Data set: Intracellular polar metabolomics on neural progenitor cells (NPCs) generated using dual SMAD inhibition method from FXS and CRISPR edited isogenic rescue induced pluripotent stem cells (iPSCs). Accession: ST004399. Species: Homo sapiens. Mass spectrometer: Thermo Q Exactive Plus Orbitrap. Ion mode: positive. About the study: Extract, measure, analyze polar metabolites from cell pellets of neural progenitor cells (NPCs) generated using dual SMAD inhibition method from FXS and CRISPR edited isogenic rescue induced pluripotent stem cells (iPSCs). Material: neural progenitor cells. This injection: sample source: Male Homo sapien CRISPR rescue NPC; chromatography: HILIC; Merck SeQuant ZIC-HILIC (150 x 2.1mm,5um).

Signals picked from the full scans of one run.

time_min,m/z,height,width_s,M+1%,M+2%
11.42,90.092,9.9e5,22,-,-
11.45,105.102,3.2e6,16,-,-
11.50,74.097,7.0e6,25,-,-
11.50,88.076,5.6e6,14,-,-
11.62,105.102,3.3e6,13,-,-
11.74,88.076,5.7e6,17,-,-
11.76,74.097,6.9e6,12,-,-
11.86,124.087,1.4e6,100,-,-
11.95,74.097,7.2e6,14,-,-
12.03,88.076,5.8e6,20,-,-
12.05,72.081,8.2e5,108,-,-
12.10,90.092,1.0e6,29,-,-
12.20,88.076,6.0e6,7,-,-
12.29,137.071,5.7e5,9,-,-
12.39,88.076,6.1e6,23,-,-
12.41,137.071,1.2e6,7,-,-
12.48,74.097,7.2e6,30,-,-
12.48,137.071,1.5e6,12,10,-
12.48,130.086,8.7e5,22,7,-
12.51,367.134,8.1e6,13,14,3
12.51,147.113,1.6e6,27,8,-
12.53,322.076,1.2e7,13,12,2
12.53,344.058,3.4e6,12,11,3
12.53,304.066,1.5e6,13,13,-
12.53,84.081,6.5e5,29,7,-
12.53,286.055,5.1e5,12,11,-
12.53,276.071,4.8e5,13,17,-
12.75,90.092,1.1e6,45,-,-
12.92,88.076,6.6e6,23,-,-
12.94,112.087,8.3e5,7,-,-
12.99,105.102,4.3e6,78,-,-
13.02,175.119,1.9e7,22,6,-
13.02,88.076,6.8e6,13,-,-
13.02,95.061,7.2e5,162,-,-
13.04,171.113,1.4e6,41,-,-
13.06,112.087,1.3e6,7,8,-
13.09,130.097,5.7e5,29,-,-
13.26,123.055,7.0e6,122,-,-
13.30,112.087,2.3e6,20,-,-
13.52,74.097,7.7e6,64,-,-
13.52,171.113,1.3e6,45,-,-
13.55,88.076,7.2e6,52,-,-
13.69,105.102,4.7e6,22,-,-
13.93,105.102,5.0e6,19,-,-
13.96,74.097,7.4e6,7,-,-
14.22,105.102,5.2e6,9,-,-
14.39,127.087,5.0e5,28,-,-
14.44,130.159,8.5e5,61,-,-
14.51,105.102,5.2e6,22,-,-
14.73,88.076,7.5e6,12,-,-
14.80,74.097,7.3e6,10,-,-
14.85,105.102,5.4e6,17,-,-
14.92,90.092,1.2e6,138,-,-
14.95,105.102,5.8e6,10,-,-
15.14,95.061,7.2e5,101,-,-
15.19,105.102,5.6e6,9,-,-
15.38,74.097,8.5e6,52,-,-
15.40,90.092,1.3e6,6,-,-
15.50,90.092,1.1e6,17,-,-
15.55,105.102,5.5e6,6,-,-
15.67,88.076,7.6e6,6,-,-
15.72,105.102,5.5e6,10,-,-
15.72,124.059,5.3e5,151,-,-
15.79,90.092,1.0e6,6,-,-
15.98,105.102,5.7e6,16,-,-
16.01,74.097,8.8e6,12,-,-
16.10,74.097,8.3e6,7,-,-
16.10,105.102,5.6e6,10,-,-
16.15,90.092,1.1e6,23,-,-
16.27,130.159,9.1e5,90,-,-
16.27,127.087,5.1e5,94,-,-
16.30,105.102,6.5e6,9,-,-
16.44,105.102,7.3e6,9,-,-
